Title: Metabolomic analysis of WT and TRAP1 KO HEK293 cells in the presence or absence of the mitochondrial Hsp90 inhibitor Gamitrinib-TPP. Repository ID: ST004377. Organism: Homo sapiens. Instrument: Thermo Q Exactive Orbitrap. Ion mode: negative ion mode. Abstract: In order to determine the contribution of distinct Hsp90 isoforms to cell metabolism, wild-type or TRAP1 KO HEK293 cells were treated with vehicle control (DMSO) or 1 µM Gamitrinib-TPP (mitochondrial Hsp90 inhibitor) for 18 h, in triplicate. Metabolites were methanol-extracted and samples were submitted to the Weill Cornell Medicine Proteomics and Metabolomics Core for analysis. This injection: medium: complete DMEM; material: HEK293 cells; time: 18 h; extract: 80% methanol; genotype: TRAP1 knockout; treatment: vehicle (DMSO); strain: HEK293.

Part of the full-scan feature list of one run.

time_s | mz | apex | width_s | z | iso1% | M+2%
682 | 328.059 | 8.6e5 | 19 | - | - | -
684 | 321.087 | 5.0e5 | 14 | 1 | 13 | -
686 | 129.056 | 5.0e5 | 5 | - | - | -
686 | 304.061 | 5.0e5 | 14 | - | - | -
686 | 87.020 | 4.8e5 | 49 | - | - | -
687 | 306.077 | 7.8e7 | 14 | 1 | 11 | 4
687 | 141.017 | 5.2e6 | 38 | - | - | -
687 | 218.036 | 1.9e6 | 17 | 1 | 6 | 34
687 | 613.166 | 3.8e5 | 12 | 1 | 25 | -
688 | 242.080 | 3.1e7 | 17 | 1 | 8 | 1
688 | 168.043 | 1.5e7 | 17 | 1 | 5 | -
688 | 228.064 | 1.3e6 | 17 | 1 | 6 | -
688 | 489.143 | 1.0e6 | 13 | 1 | 18 | -
688 | 115.040 | 7.0e5 | 81 | - | - | -
688 | 97.041 | 6.7e5 | 178 | - | - | -
688 | 425.146 | 6.2e5 | 11 | 1 | 18 | -
688 | 92.025 | 5.3e5 | 151 | - | - | -
688 | 83.025 | 4.5e5 | 46 | - | - | -
688 | 272.089 | 4.4e5 | 15 | 1 | 10 | -
689 | 205.072 | 3.7e5 | 24 | - | - | -
690 | 102.056 | 3.9e5 | 6 | - | - | -
691 | 89.024 | 4.2e6 | 35 | - | - | -
691 | 127.015 | 8.9e5 | 6 | - | - | -
691 | 154.028 | 7.5e5 | 17 | - | - | -
691 | 101.024 | 7.2e5 | 17 | - | - | -
691 | 114.020 | 6.7e5 | 14 | - | - | -
694 | 87.009 | 1.1e6 | 9 | - | - | -
694 | 102.056 | 7.5e5 | 4 | - | - | -
695 | 146.036 | 3.9e5 | 14 | - | - | -
699 | 329.112 | 2.0e6 | 14 | 1 | 11 | 3
699 | 102.056 | 1.1e6 | 11 | 1 | 5 | -
699 | 129.056 | 5.8e5 | 48 | - | - | -
699 | 293.099 | 5.0e5 | 29 | - | - | -
700 | 146.046 | 2.4e8 | 15 | 1 | 6 | 1
700 | 128.035 | 1.4e7 | 19 | 1 | 5 | -
700 | 127.015 | 1.0e6 | 12 | - | - | -
700 | 147.043 | 8.7e5 | 15 | - | - | -
700 | 228.049 | 8.1e5 | 17 | 1 | 9 | -
701 | 87.009 | 1.2e6 | 9 | - | - | -
701 | 168.028 | 9.7e5 | 15 | 1 | 7 | -
701 | 469.126 | 5.5e5 | 13 | 1 | 16 | -
702 | 286.060 | 2.5e7 | 13 | 1 | 8 | 4
702 | 315.081 | 2.1e6 | 13 | 1 | 12 | -
702 | 112.999 | 1.6e6 | 439 | - | - | -
702 | 166.018 | 1.5e6 | 14 | 1 | 5 | 5
702 | 308.099 | 1.2e6 | 9 | 1 | 13 | -
702 | 143.108 | 5.5e5 | 36 | - | - | -
702 | 145.999 | 5.1e5 | 11 | - | - | -
703 | 114.020 | 7.7e5 | 8 | - | - | -
703 | 337.063 | 3.9e5 | 13 | - | - | -
704 | 124.007 | 5.9e5 | 11 | - | - | -
704 | 83.025 | 4.0e5 | 38 | - | - | -
706 | 133.014 | 9.7e5 | 7 | 1 | 8 | -
706 | 146.041 | 7.0e5 | 5 | - | - | -
706 | 145.062 | 5.1e5 | 5 | - | - | -
706 | 204.005 | 4.5e5 | 7 | - | - | -
706 | 88.988 | 4.2e5 | 7 | - | - | -
706 | 116.035 | 4.1e5 | 449 | - | - | -
707 | 320.011 | 4.2e5 | 19 | 1 | 11 | 8
708 | 112.986 | 7.2e5 | 13 | - | - | -
708 | 132.024 | 3.5e5 | 10 | - | - | -
709 | 218.067 | 8.7e5 | 14 | 1 | 9 | -
709 | 301.065 | 7.2e5 | 10 | 1 | 8 | -
710 | 155.002 | 4.6e6 | 439 | - | - | -
710 | 101.024 | 8.2e5 | 13 | - | - | -
710 | 75.009 | 7.0e5 | 539 | - | - | -
712 | 132.025 | 6.2e5 | 16 | - | - | -
713 | 302.099 | 5.5e5 | 13 | 1 | 13 | -
713 | 305.996 | 4.6e5 | 14 | - | - | -
714 | 132.030 | 8.3e7 | 16 | 1 | 0 | 1
714 | 133.034 | 3.9e6 | 15 | 1 | 1 | 1
714 | 287.050 | 1.1e6 | 10 | - | - | -
714 | 88.040 | 1.1e6 | 17 | 1 | 3 | -
714 | 115.004 | 8.8e5 | 16 | 1 | 6 | -
715 | 145.051 | 5.9e5 | 11 | - | - | -
715 | 214.033 | 3.9e5 | 12 | - | - | -
717 | 231.062 | 2.5e6 | 12 | 1 | 9 | 2
717 | 132.034 | 4.2e5 | 14 | - | - | -
718 | 87.009 | 1.3e6 | 18 | - | - | -
718 | 112.986 | 7.1e5 | 15 | - | - | -
718 | 97.041 | 6.2e5 | 36 | - | - | -
718 | 110.985 | 3.4e5 | 17 | - | - | -
719 | 101.024 | 8.8e5 | 20 | - | - | -
719 | 115.040 | 7.0e5 | 432 | - | - | -
719 | 143.108 | 5.3e5 | 24 | - | - | -
720 | 188.056 | 2.1e7 | 12 | 1 | 7 | 1
720 | 261.073 | 2.1e6 | 12 | 1 | 9 | -
720 | 170.046 | 3.8e5 | 15 | 1 | 8 | -
722 | 88.004 | 1.4e6 | 35 | - | - | -
722 | 145.051 | 7.2e5 | 13 | - | - | -
723 | 161.046 | 1.8e6 | 15 | 1 | 6 | -
723 | 273.038 | 1.5e6 | 13 | 1 | 9 | 2
723 | 87.009 | 1.3e6 | 77 | - | - | -
723 | 468.129 | 8.4e5 | 14 | 1 | 19 | 4
724 | 215.033 | 1.6e7 | 13 | 1 | 7 | 34
724 | 308.099 | 1.2e6 | 13 | 1 | 12 | -
724 | 225.062 | 9.4e5 | 15 | 1 | 8 | 5
724 | 283.030 | 5.0e5 | 15 | - | - | -
725 | 239.077 | 3.3e7 | 16 | 1 | 9 | 1
725 | 179.056 | 2.1e7 | 16 | 1 | 7 | 1
725 | 141.017 | 7.2e6 | 70 | - | - | -
725 | 208.935 | 2.4e6 | 13 | - | - | -
725 | 210.932 | 9.4e5 | 13 | - | - | -
725 | 92.975 | 3.9e5 | 442 | - | - | -
725 | 154.062 | 3.5e5 | 15 | - | - | -
727 | 174.041 | 1.1e7 | 4 | - | - | -
727 | 89.024 | 3.9e6 | 13 | - | - | -
727 | 172.958 | 3.0e6 | 17 | - | - | -
728 | 232.979 | 6.7e5 | 17 | - | - | -
728 | 223.020 | 3.7e5 | 18 | 1 | 9 | -
730 | 156.030 | 3.6e5 | 6 | - | - | -
734 | 171.007 | 1.2e6 | 16 | 1 | 4 | -
734 | 278.026 | 3.6e5 | 10 | 1 | 10 | -
736 | 256.044 | 4.0e5 | 11 | 1 | 11 | -
737 | 156.030 | 6.5e5 | 6 | 1 | 8 | -
737 | 94.981 | 4.9e5 | 75 | - | - | -
737 | 129.056 | 4.9e5 | 10 | - | - | -
738 | 174.041 | 1.3e8 | 14 | 1 | 7 | 1
738 | 175.038 | 4.6e5 | 17 | 1 | 7 | -
739 | 130.051 | 2.8e6 | 19 | 1 | 5 | -
739 | 114.020 | 1.5e6 | 31 | 1 | 6 | -
739 | 83.025 | 3.4e5 | 11 | - | - | -
742 | 96.970 | 3.8e6 | 6 | - | - | -
742 | 78.959 | 1.9e6 | 6 | - | - | -
742 | 166.994 | 1.2e6 | 485 | - | - | -
742 | 101.024 | 8.1e5 | 31 | - | - | -
742 | 156.030 | 6.5e5 | 13 | - | - | -
743 | 87.020 | 5.1e5 | 71 | - | - | -
745 | 120.981 | 3.5e5 | 13 | - | - | -
747 | 210.029 | 3.0e7 | 13 | 1 | 4 | 1
747 | 96.970 | 5.5e6 | 15 | - | - | -
747 | 221.060 | 5.2e6 | 17 | 1 | 7 | 4
747 | 89.024 | 3.7e6 | 22 | - | - | -
747 | 192.018 | 3.2e6 | 13 | 1 | 5 | -
747 | 421.065 | 2.5e6 | 12 | 1 | 8 | 2
747 | 78.959 | 2.3e6 | 10 | - | - | -
747 | 468.129 | 1.8e6 | 16 | 1 | 19 | 4
747 | 232.010 | 1.5e6 | 18 | 1 | 5 | -
747 | 88.004 | 1.3e6 | 401 | - | - | -
747 | 112.986 | 6.9e5 | 27 | - | - | -
747 | 632.106 | 5.6e5 | 12 | 1 | 15 | -
747 | 443.047 | 5.2e5 | 16 | 1 | 11 | -
747 | 130.087 | 4.6e5 | 418 | - | - | -
748 | 119.035 | 4.0e6 | 489 | 1 | 5 | -
752 | 426.022 | 2.5e6 | 16 | 1 | 11 | 3
753 | 288.006 | 7.0e5 | 10 | - | - | -
754 | 246.968 | 1.3e6 | 9 | - | - | -
754 | 203.068 | 5.8e5 | 10 | 1 | 9 | -
754 | 613.145 | 4.8e5 | 11 | 1 | 23 | -
754 | 307.151 | 3.8e5 | 15 | 1 | 13 | -
755 | 168.991 | 1.5e6 | 11 | 1 | 4 | -
755 | 302.534 | 1.3e6 | 15 | 2 | 19 | -
755 | 383.113 | 8.1e5 | 11 | 1 | 15 | -
755 | 324.946 | 7.0e5 | 9 | 1 | 7 | -
755 | 333.059 | 5.6e5 | 10 | 1 | 10 | -
755 | 167.997 | 3.7e5 | 12 | - | - | -
755 | 363.983 | 3.6e5 | 8 | 1 | 11 | -
755 | 628.062 | 3.6e5 | 8 | 1 | 20 | -
757 | 146.046 | 1.7e6 | 12 | 1 | 6 | -
757 | 174.947 | 1.4e6 | 5 | - | - | -
758 | 606.077 | 9.6e6 | 15 | 1 | 20 | 5
758 | 252.924 | 1.2e6 | 5 | - | - | -
758 | 234.914 | 6.2e5 | 5 | - | - | -
758 | 312.891 | 3.8e5 | 5 | - | - | -
758 | 330.902 | 3.7e5 | 5 | - | - | -
759 | 314.880 | 1.2e6 | 6 | - | - | -
759 | 229.012 | 7.0e5 | 18 | 1 | 6 | -
760 | 254.913 | 3.4e6 | 5 | - | - | -
760 | 266.968 | 5.8e5 | 8 | - | - | -
760 | 394.846 | 4.4e5 | 5 | - | - | -
760 | 236.903 | 4.4e5 | 6 | - | - | -
762 | 143.108 | 5.0e5 | 35 | - | - | -
763 | 132.946 | 7.9e5 | 6 | - | - | -
763 | 326.989 | 4.9e5 | 13 | 1 | 7 | -
763 | 83.025 | 4.3e5 | 400 | - | - | -
764 | 147.030 | 8.7e5 | 17 | 1 | 7 | -
764 | 135.945 | 7.9e5 | 11 | - | - | -
764 | 98.974 | 4.9e5 | 6 | - | - | -
765 | 194.943 | 9.1e5 | 17 | - | - | -
765 | 96.967 | 3.4e5 | 30 | - | - | -
767 | 117.019 | 3.8e6 | 15 | 1 | 4 | -
767 | 512.823 | 1.8e6 | 22 | 1 | 6 | -
767 | 314.906 | 1.1e6 | 48 | - | - | -
767 | 414.846 | 1.0e6 | 24 | - | - | -
767 | 112.986 | 6.6e5 | 8 | - | - | -
767 | 610.805 | 6.4e5 | 21 | 1 | 6 | 7
768 | 194.946 | 6.0e7 | 22 | 1 | 0 | 2
768 | 96.970 | 5.9e7 | 11 | 1 | 0 | -
768 | 176.936 | 2.0e7 | 21 | - | - | -
768 | 292.924 | 1.5e7 | 23 | 1 | 1 | 3
768 | 178.973 | 1.6e6 | 54 | 1 | 3 | 2
768 | 216.928 | 1.2e6 | 52 | - | - | -
768 | 134.943 | 3.6e5 | 22 | - | - | -
769 | 78.959 | 3.6e6 | 13 | - | - | -
769 | 190.018 | 2.6e6 | 27 | - | - | -
769 | 112.040 | 2.4e6 | 27 | - | - | -
769 | 287.995 | 2.1e6 | 22 | 1 | 9 | 5
769 | 390.901 | 1.9e6 | 21 | - | - | -
769 | 127.015 | 9.2e5 | 172 | - | - | -
769 | 129.056 | 5.2e5 | 28 | - | - | -
